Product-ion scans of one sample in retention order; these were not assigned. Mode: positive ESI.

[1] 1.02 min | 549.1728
strong (>30%): 188.072
medium (5-30%): 146.061 189.075 205.098
weak (<5%): 144.082 159.093

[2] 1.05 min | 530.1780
strong (>30%): 188.072
medium (5-30%): 146.061 189.075 205.098
weak (<5%): 132.045 144.082 159.093 206.102

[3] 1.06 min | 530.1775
strong (>30%): 188.072
medium (5-30%): 146.061 189.075 205.098
weak (<5%): 144.082 159.093 206.102

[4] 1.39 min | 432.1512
strong (>30%): 163.040 221.082
medium (5-30%): 139.039 161.061 164.045 181.051 222.085
weak (<5%): 113.025 141.021 175.077 177.053 179.071 203.071 239.092

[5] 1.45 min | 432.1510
strong (>30%): 163.041 221.082
medium (5-30%): 161.061 175.076 177.055 178.056 219.064 222.011 222.083 223.091 235.063 240.021 254.176 258.030

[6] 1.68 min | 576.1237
strong (>30%): 174.022 192.032 210.043 218.011 236.022 254.032 327.100 397.067 415.077
medium (5-30%): 272.043 309.089 345.110 398.071 416.081

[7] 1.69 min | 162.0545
strong (>30%): 105.033
medium (5-30%): 77.039 106.036
weak (<5%): 95.046 104.049 144.042

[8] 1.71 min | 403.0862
strong (>30%): 224.029
medium (5-30%): 105.034 225.030 295.101 300.081
weak (<5%): 163.075 193.087 209.081 223.059 224.096 224.135 226.107 339.094 383.079

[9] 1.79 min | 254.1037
strong (>30%): 136.077 211.182
medium (5-30%): 98.988 119.051 120.053 123.047 137.080 147.044 166.085 197.130
weak (<5%): 146.058 162.091 165.056 208.098

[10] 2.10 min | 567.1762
strong (>30%): 259.077 277.087 287.102
medium (5-30%): 130.053 260.080 265.121 278.090 303.072 304.120 344.130 395.126 462.174 567.175
weak (<5%): 307.041

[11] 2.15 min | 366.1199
strong (>30%): 190.087 193.051
medium (5-30%): 133.029 173.083 190.058 191.092 191.122 192.068 192.104
weak (<5%): 95.051

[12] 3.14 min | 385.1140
strong (>30%): 95.050
medium (5-30%): 96.054 125.024 139.039 141.019 177.055 191.072 207.067 209.081
weak (<5%): 81.035 135.081 145.030 161.109 208.099

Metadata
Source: Homo sapiens
Acquired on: maXis
Study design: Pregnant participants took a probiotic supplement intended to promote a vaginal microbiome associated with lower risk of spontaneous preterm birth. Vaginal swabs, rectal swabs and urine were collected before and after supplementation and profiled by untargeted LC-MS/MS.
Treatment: after probiotic supplement
Method: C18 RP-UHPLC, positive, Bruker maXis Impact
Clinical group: pregnant
Material: urine
Title: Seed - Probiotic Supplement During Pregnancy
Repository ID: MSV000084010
